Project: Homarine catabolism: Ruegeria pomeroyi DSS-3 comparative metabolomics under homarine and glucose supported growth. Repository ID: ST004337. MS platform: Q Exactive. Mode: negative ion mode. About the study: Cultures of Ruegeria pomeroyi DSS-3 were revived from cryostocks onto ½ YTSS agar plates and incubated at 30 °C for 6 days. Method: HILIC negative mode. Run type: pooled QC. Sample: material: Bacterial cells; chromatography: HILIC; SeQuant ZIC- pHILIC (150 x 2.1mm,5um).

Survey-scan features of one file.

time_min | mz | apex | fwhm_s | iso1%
3.85 | 164.082 | 5.9e4 | 6 | -
3.85 | 138.030 | 5.4e4 | 7 | -
3.87 | 122.035 | 1.7e5 | 7 | -
3.87 | 107.024 | 1.6e5 | 9 | -
3.87 | 120.019 | 4.9e4 | 7 | -
3.88 | 194.939 | 1.2e5 | 134 | -
3.88 | 67.029 | 1.1e5 | 30 | -
3.88 | 72.992 | 9.3e4 | 14 | -
3.88 | 127.050 | 7.2e4 | 9 | -
3.88 | 194.075 | 5.5e4 | 43 | -
3.88 | 121.003 | 4.1e4 | 9 | -
3.88 | 135.030 | 3.6e4 | 6 | -
3.90 | 68.013 | 3.5e5 | 7 | -
3.90 | 163.076 | 1.1e5 | 10 | -
3.90 | 98.035 | 5.7e4 | 11 | -
3.90 | 215.092 | 4.6e4 | 14 | -
3.92 | 69.008 | 1.2e5 | 8 | -
3.92 | 96.984 | 1.2e5 | 186 | -
3.92 | 125.035 | 1.0e5 | 8 | -
3.92 | 113.035 | 8.6e4 | 9 | -
3.92 | 112.014 | 5.2e4 | 30 | -
3.92 | 226.893 | 4.9e4 | 26 | -
3.92 | 123.913 | 3.9e4 | 59 | -
3.93 | 208.934 | 4.1e4 | 27 | -
3.95 | 325.184 | 6.5e4 | 13 | -
3.96 | 214.080 | 1.2e5 | 60 | -
3.96 | 238.128 | 5.9e4 | 30 | -
3.96 | 228.070 | 3.5e4 | 11 | -
4.00 | 61.017 | 1.7e5 | 14 | -
4.01 | 134.972 | 4.6e4 | 29 | -
4.01 | 156.943 | 4.0e4 | 29 | -
4.03 | 96.976 | 3.9e5 | 114 | -
4.03 | 101.023 | 1.1e5 | 35 | -
4.03 | 157.011 | 4.5e4 | 6 | -
4.03 | 114.933 | 4.4e4 | 14 | -
4.04 | 310.902 | 1.7e5 | 57 | -
4.04 | 111.019 | 1.2e5 | 24 | -
4.04 | 72.008 | 7.3e4 | 75 | -
4.04 | 241.217 | 4.3e4 | 7 | -
4.04 | 129.018 | 4.2e4 | 12 | -
